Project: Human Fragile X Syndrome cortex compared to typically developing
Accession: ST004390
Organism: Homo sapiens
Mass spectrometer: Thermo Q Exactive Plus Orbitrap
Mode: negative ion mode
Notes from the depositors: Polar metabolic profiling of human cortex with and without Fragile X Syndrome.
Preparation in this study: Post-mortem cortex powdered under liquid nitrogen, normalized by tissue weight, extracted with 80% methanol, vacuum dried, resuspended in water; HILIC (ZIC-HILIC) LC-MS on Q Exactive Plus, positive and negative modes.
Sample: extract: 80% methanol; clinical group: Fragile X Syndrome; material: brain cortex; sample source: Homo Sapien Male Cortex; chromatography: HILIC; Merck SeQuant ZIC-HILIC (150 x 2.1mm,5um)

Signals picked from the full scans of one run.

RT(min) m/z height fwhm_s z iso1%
10.04 291.038 5.5e4 13 - -
10.04 453.076 4.6e4 11 - -
10.04 562.141 4.3e4 11 - -
10.04 449.153 4.3e4 17 - -
10.04 362.000 3.9e4 13 - -
10.06 99.007 2.0e5 20 - -
10.06 527.958 1.5e5 21 1 27
10.06 176.943 1.4e5 16 - -
10.06 177.040 1.1e5 17 - -
10.06 261.008 1.1e5 14 - -
10.06 205.052 9.6e4 21 - -
10.06 176.950 6.8e4 10 - -
10.06 500.093 6.8e4 13 - -
10.06 581.210 5.8e4 13 - -
10.06 323.079 5.4e4 17 - -
10.06 239.016 4.5e4 9 - -
10.06 302.147 4.4e4 14 - -
10.06 396.979 4.2e4 13 - -
10.06 314.966 4.0e4 7 - -
10.06 314.989 3.5e4 13 - -
10.06 298.046 1.3e5 16 - -
10.06 418.005 3.7e4 13 - -
10.06 609.088 3.2e4 9 - -
10.08 115.075 3.0e5 67 - -
10.08 201.037 3.0e5 16 - -
10.08 219.036 2.4e5 18 - -
10.08 225.061 1.6e5 13 - -
10.08 147.048 1.0e5 16 - -
10.08 357.071 6.9e4 9 - -
10.08 312.891 6.6e4 16 - -
10.08 235.913 5.4e4 11 - -
10.08 214.048 5.1e4 11 - -
10.08 298.157 4.6e4 10 - -
10.08 253.924 4.3e4 10 - -
10.08 355.010 4.3e4 6 - -
10.08 457.044 3.9e4 13 - -
10.08 254.920 3.7e4 6 - -
10.08 274.004 3.2e4 7 - -
10.08 299.015 2.8e5 17 1 11
10.08 555.155 1.9e5 7 1 19
10.08 403.065 1.1e5 27 - -
10.08 396.067 1.1e5 16 - -
10.08 236.988 9.3e4 16 - -
10.08 554.159 7.6e4 9 - -
10.08 235.013 6.8e4 17 - -
10.08 473.082 5.6e4 23 - -
10.08 299.003 5.5e4 16 - -
10.08 485.098 5.0e4 15 - -
10.10 252.924 3.0e5 13 - -
10.10 141.018 2.4e5 18 - -
10.10 317.099 2.0e5 16 1 16
10.10 394.068 1.8e5 14 - -
10.10 159.029 1.4e5 18 - -
10.10 445.083 1.2e5 10 - -
10.10 318.989 9.3e4 13 - -
10.10 330.050 8.4e4 13 - -
10.10 274.141 8.1e4 17 - -
10.10 303.055 6.7e4 16 - -
10.10 233.114 5.2e4 11 - -
10.10 185.056 4.8e4 6 - -
10.10 156.029 4.7e4 7 - -
10.10 228.010 4.7e4 14 - -
10.10 105.018 4.7e4 27 - -
10.10 294.029 4.5e4 14 - -
10.10 349.071 4.5e4 13 - -
10.10 138.019 4.1e4 7 - -
10.10 302.909 3.5e4 11 - -
10.10 422.088 3.1e4 13 - -
10.11 547.169 1.3e5 9 1 26
10.11 221.012 8.1e4 13 - -
10.11 444.090 4.7e4 13 - -
10.11 421.104 3.3e4 14 - -
10.11 602.223 3.3e4 10 - -
10.11 546.173 3.2e4 6 - -
10.11 221.033 3.2e4 13 - -
10.13 292.097 2.4e5 11 1 12
10.13 154.061 1.9e5 14 - -
10.13 145.061 1.7e5 14 - -
10.13 576.091 1.6e5 16 - -
10.13 215.032 9.6e4 11 - -
10.13 360.011 8.6e4 10 - -
10.13 80.964 8.6e4 53 - -
10.13 124.006 6.7e4 14 - -
10.13 282.034 6.6e4 11 - -
10.13 380.133 5.8e4 8 - -
10.13 178.979 4.4e4 9 - -
10.13 127.050 4.0e4 21 - -
10.13 438.985 3.8e4 9 - -
10.13 216.051 3.7e4 6 - -
10.13 228.062 3.6e4 9 - -
10.13 234.062 3.4e4 11 - -
10.13 277.073 3.4e4 4 - -
10.13 272.089 5.7e4 26 - -
10.13 349.054 3.9e4 17 - -
10.13 439.085 3.7e4 17 - -
10.15 226.035 3.4e5 21 - -
10.15 361.007 2.3e5 11 1 13
10.15 406.183 1.9e5 14 - -
10.15 241.083 1.8e5 21 1 18
10.15 302.011 1.7e5 27 - -
10.15 182.045 1.3e5 24 - -
10.15 75.007 1.3e5 36 - -
10.15 203.103 1.2e5 17 - -
10.15 96.976 9.9e4 40 - -
10.15 246.073 8.6e4 10 - -
10.15 195.050 6.7e4 21 - -
10.15 71.268 6.3e4 23 - -
10.15 148.043 4.6e4 61 - -
10.15 373.035 4.4e4 10 - -
10.15 491.133 4.0e4 14 - -
10.15 398.132 3.8e4 13 - -
10.15 349.977 3.7e4 13 - -
10.15 308.109 3.4e4 17 - -
10.15 186.114 3.3e4 9 - -
10.15 332.110 5.8e4 11 - -
10.15 577.095 3.8e4 14 - -
10.15 482.102 3.1e4 14 - -
10.17 75.771 1.0e5 24 - -
10.17 74.992 8.5e4 10 - -
10.17 289.116 7.5e4 13 - -
10.17 180.521 6.6e4 16 - -
10.17 73.468 5.0e4 20 - -
10.17 428.079 4.6e4 21 - -
10.17 114.018 4.4e4 13 - -
10.17 166.974 4.3e4 6 - -
10.18 286.070 1.8e5 15 - -
10.18 528.181 7.4e4 14 1 25
10.18 285.094 7.1e4 17 - -
10.18 285.047 4.2e4 9 - -
10.18 551.200 4.1e4 14 - -
10.20 303.102 2.6e5 23 - -
10.20 285.090 1.9e5 23 - -
10.20 303.107 1.1e5 17 - -
10.20 111.008 7.9e4 23 - -
10.20 126.030 7.2e4 11 - -
10.20 346.126 5.5e4 10 - -
10.20 175.043 4.3e4 11 - -
10.20 83.012 3.4e4 9 - -
10.20 120.044 3.3e4 6 - -
10.20 259.094 3.3e4 25 - -
10.20 384.033 4.3e4 15 - -
10.22 207.014 3.2e5 29 - -
10.22 121.028 3.0e5 9 - -
10.22 285.060 1.7e5 20 - -
10.22 136.032 1.5e5 24 - -
10.22 307.117 8.8e4 15 - -
10.22 285.052 7.5e4 21 - -
10.22 137.060 4.7e4 11 - -
10.22 742.069 4.4e4 19 - -
10.22 227.039 4.3e4 11 - -
10.22 173.118 3.5e4 51 - -
10.22 279.233 3.5e4 21 - -
10.24 461.028 2.4e5 26 - -
10.24 155.045 1.1e5 29 - -
10.24 465.150 5.9e4 15 - -
10.24 393.081 5.8e4 20 - -
10.24 288.081 5.7e4 17 - -
10.24 303.025 4.6e4 3 - -
10.24 132.011 3.9e4 32 - -
10.24 182.996 3.6e4 13 - -
10.25 262.963 6.3e4 11 - -
10.27 83.024 3.4e4 6 - -
10.27 536.069 9.6e4 19 - -
10.27 666.142 4.7e4 14 - -
10.27 341.109 4.5e4 21 - -
10.27 407.187 3.3e4 16 - -
10.29 89.020 6.1e4 6 - -
10.29 100.984 3.5e4 20 - -
10.29 122.032 3.1e4 93 - -
10.30 303.034 3.2e4 13 - -
10.30 282.085 3.1e4 14 - -
10.32 151.037 3.1e5 17 - -
10.32 130.032 2.6e5 23 - -
10.32 444.019 9.0e4 22 - -
10.32 523.058 6.4e4 19 - -
10.32 462.030 4.4e4 16 - -
10.32 606.102 4.1e4 15 - -
10.32 345.040 5.9e4 27 - -
10.32 241.059 5.5e4 24 - -
10.32 303.112 4.7e4 7 - -
10.34 244.046 6.2e4 23 - -
10.34 156.029 3.4e4 17 - -
10.34 129.042 3.2e4 13 - -
10.34 427.075 2.5e5 23 - -
10.34 615.260 1.3e5 21 1 36
10.34 326.069 3.8e4 16 - -
10.36 200.056 1.2e5 19 - -
10.36 447.063 1.0e5 19 - -
10.36 304.062 8.1e4 21 - -
10.36 80.964 7.8e4 12 - -
10.36 156.066 5.2e4 24 - -
10.36 132.056 4.0e4 6 - -
10.36 151.539 4.0e4 10 - -
10.36 121.518 3.5e4 16 - -
10.37 629.276 1.4e5 22 1 40
10.37 381.061 5.1e4 23 - -
10.39 126.030 7.3e4 125 - -
10.39 643.291 6.9e4 18 1 32
10.39 481.001 6.8e4 13 - -
10.39 629.158 5.8e4 12 1 24
10.39 108.037 5.3e4 19 - -
10.39 325.065 2.6e5 20 - -
10.39 490.080 1.1e5 17 1 35
10.39 325.053 4.4e4 16 - -
10.39 459.066 3.5e4 10 - -
10.39 423.030 3.4e4 19 - -
10.41 423.043 1.2e5 19 1 16
10.41 535.085 9.6e4 19 2 41
10.41 569.239 7.6e4 20 - -
10.41 189.131 4.3e4 16 - -
10.44 332.021 6.4e4 19 - -
10.44 135.044 4.8e4 49 - -
10.44 601.244 5.8e4 20 1 31
10.44 296.173 5.2e4 20 - -
10.44 502.984 3.5e4 23 - -
10.44 257.078 3.3e4 16 - -
10.46 125.023 3.5e5 32 - -
10.46 276.092 1.1e5 23 - -
10.46 593.159 3.4e4 16 - -
10.49 545.103 2.3e5 13 1 21
10.49 445.024 3.2e4 20 - -
10.51 155.107 3.6e4 16 - -
10.51 297.071 3.6e4 13 - -
10.51 186.114 3.2e4 17 - -
10.53 80.964 7.1e4 6 - -
10.53 235.170 4.5e4 27 - -
10.53 201.135 4.0e4 19 - -
10.53 206.163 3.9e4 109 - -
10.53 113.060 3.8e4 20 - -
10.53 308.058 3.6e4 10 - -
10.54 368.059 6.9e4 20 - -
10.56 115.075 2.6e5 28 - -
10.56 143.107 2.4e5 83 - -
10.56 393.109 1.2e5 16 1 18
10.56 322.060 3.2e4 16 - -
10.58 209.030 1.8e5 31 - -
10.58 471.066 1.1e5 16 1 18
10.58 160.061 6.5e4 15 - -
10.58 238.898 4.5e4 27 - -
10.58 149.008 4.4e4 26 - -
10.58 220.899 3.8e4 42 - -
10.58 216.916 3.7e4 31 - -
10.59 333.060 1.4e5 3 - -
10.59 239.115 7.0e4 3 - -
10.61 272.061 1.0e5 13 - -
10.61 336.888 3.7e4 16 - -
10.61 142.050 3.6e4 20 - -
10.61 304.079 6.3e4 28 - -
10.61 294.881 3.2e4 31 - -
10.63 175.024 1.7e5 10 - -
10.63 130.050 1.6e5 10 - -
10.63 114.018 7.0e4 10 - -
10.63 124.006 3.7e4 17 - -
10.63 276.895 3.2e4 40 - -
10.63 201.113 3.1e4 91 - -
10.65 107.035 2.9e5 6 - -
10.65 132.056 1.6e5 7 - -
10.65 145.051 1.4e5 6 - -
10.65 131.034 9.5e4 12 - -
10.65 130.040 8.0e4 6 - -
10.65 91.029 7.8e4 6 - -
10.65 83.024 7.7e4 7 - -
10.65 134.035 7.6e4 4 - -
10.65 148.051 7.6e4 6 - -
10.65 118.040 7.6e4 4 - -
10.65 171.066 7.2e4 17 - -
10.65 121.051 6.8e4 7 - -
10.65 157.051 6.8e4 9 - -
10.65 120.056 6.7e4 7 - -
10.65 136.051 6.2e4 6 - -
10.65 92.024 5.9e4 6 - -
10.65 378.982 5.9e4 17 - -
10.65 150.066 5.5e4 6 - -
10.65 186.078 5.5e4 6 - -
10.65 175.062 4.7e4 6 - -
10.65 198.077 4.6e4 7 - -
10.65 144.056 4.6e4 4 - -
10.65 162.066 4.2e4 6 - -
10.65 187.062 3.9e4 6 - -
10.65 147.067 3.8e4 6 - -
10.65 81.044 3.5e4 13 - -
10.68 96.976 6.8e4 36 - -
10.68 414.978 5.9e4 13 1 14
10.68 519.053 4.8e4 12 1 16
10.70 234.914 2.0e5 32 - -
10.70 175.043 1.6e5 10 - -
10.70 165.040 1.3e5 39 - -
10.70 338.067 6.1e4 13 - -
10.70 175.998 5.9e4 19 - -
10.70 273.038 4.5e4 17 - -
10.71 337.000 1.8e5 16 1 9
10.73 252.924 1.1e5 31 - -
10.73 312.891 8.9e4 32 - -
10.73 281.005 5.7e4 16 - -
10.73 318.989 4.6e4 15 - -
10.73 330.902 3.6e4 31 - -
10.73 374.987 4.7e4 17 - -
10.75 187.024 1.1e5 26 - -
10.75 94.992 5.7e4 57 - -
10.75 375.116 4.5e4 19 - -
10.76 318.094 8.5e4 23 - -
10.76 313.004 3.9e4 25 - -
10.76 655.111 3.6e4 18 - -
10.78 74.992 1.5e5 73 - -
10.78 226.942 1.3e5 25 - -
10.78 237.027 7.3e4 13 1 15
10.78 118.950 6.1e4 111 - -
10.78 143.034 5.8e4 26 - -
10.78 348.105 5.0e4 18 - -
10.78 667.066 4.9e4 19 - -
10.78 306.068 4.8e4 19 2 29
10.78 133.991 3.3e4 99 - -
10.80 107.035 2.5e5 7 - -
10.80 115.003 1.5e5 18 - -
10.80 148.051 8.2e4 7 - -
10.80 80.964 7.3e4 6 - -
10.80 218.013 7.0e4 16 - -
10.80 121.051 5.1e4 7 - -
10.80 123.055 5.1e4 22 - -
10.80 130.040 5.0e4 9 - -
10.80 238.019 4.8e4 13 - -
10.80 99.044 4.1e4 26 - -
10.80 162.066 3.4e4 6 - -
10.80 633.129 1.8e5 18 1 23
10.82 228.051 1.9e5 15 1 8
10.82 109.040 1.8e5 7 - -
10.82 83.024 1.1e5 7 - -
10.82 145.051 9.6e4 7 - -
10.82 136.051 6.5e4 7 - -
10.82 92.024 6.2e4 7 - -
10.82 89.020 5.4e4 13 - -
10.82 150.066 3.9e4 9 - -
10.82 731.096 3.3e4 18 - -
10.83 322.930 1.2e5 18 1 11
10.85 96.959 3.2e5 6 - -
10.85 246.062 2.9e5 16 1 8
10.85 244.952 1.9e5 18 - -
10.85 168.980 7.9e4 20 - -
10.85 156.936 7.4e4 16 - -
10.85 120.011 3.7e4 23 - -
10.88 588.076 1.2e5 18 1 19
10.88 329.028 3.5e4 18 - -
10.90 554.124 1.0e5 17 1 22
10.90 687.108 3.2e4 19 - -
10.92 111.008 1.9e5 9 - -
10.93 259.013 1.7e5 24 - -
10.95 121.028 2.6e5 6 - -
10.95 275.018 9.6e4 18 - -
10.95 302.065 7.6e4 15 - -
10.95 202.072 7.2e4 18 - -
10.95 134.035 6.3e4 6 - -
10.95 105.045 5.7e4 7 - -
10.95 81.044 4.6e4 20 - -
10.97 133.013 3.2e5 6 - -
10.97 113.034 1.3e5 20 - -
10.97 80.964 6.7e4 13 - -
10.97 89.020 4.6e4 23 - -
10.97 202.943 4.4e4 41 - -
10.97 219.051 4.3e4 19 - -
10.99 185.056 3.1e4 18 - -
11.02 121.028 2.8e5 23 - -
11.02 288.950 9.5e4 16 - -
11.02 355.089 6.2e4 16 - -
11.02 79.956 5.5e4 7 - -
11.02 210.972 5.3e4 19 - -
11.02 278.034 3.8e4 15 - -
11.04 464.000 5.3e4 19 - -
11.04 204.998 5.1e4 20 - -
11.04 264.952 4.1e4 29 - -
11.07 463.986 5.8e4 16 - -
11.07 482.962 3.3e4 20 - -
11.09 443.021 1.2e5 18 1 28
11.12 293.045 3.5e5 24 1 10
11.12 131.034 5.3e4 34 - -
11.12 404.044 4.4e4 17 - -
11.12 164.115 3.4e4 48 - -
11.12 166.065 3.2e4 47 - -
11.14 79.956 1.5e5 7 - -
11.14 87.007 1.4e5 35 - -
11.14 270.926 5.6e4 19 - -
11.17 173.008 1.6e5 22 - -
11.17 252.915 1.3e5 18 - -
11.17 348.903 7.0e4 19 1 24
11.17 254.904 3.3e4 13 - -
11.19 174.937 3.3e5 19 - -
11.19 98.955 2.2e5 19 - -
11.19 194.927 1.7e5 13 - -
11.19 372.971 1.2e5 16 1 16
11.19 194.936 6.8e4 22 - -
11.19 136.939 6.8e4 18 - -
11.19 188.056 5.8e4 20 - -
11.19 89.026 4.4e4 10 - -
11.19 293.997 4.1e4 13 - -
11.19 98.963 4.0e4 20 - -
11.19 139.973 4.0e4 18 - -
11.19 97.958 4.0e4 19 - -
11.19 294.994 1.3e5 19 1 8
11.21 107.035 3.3e5 6 - -
11.21 115.075 2.6e5 38 - -
11.21 109.040 2.5e5 6 - -
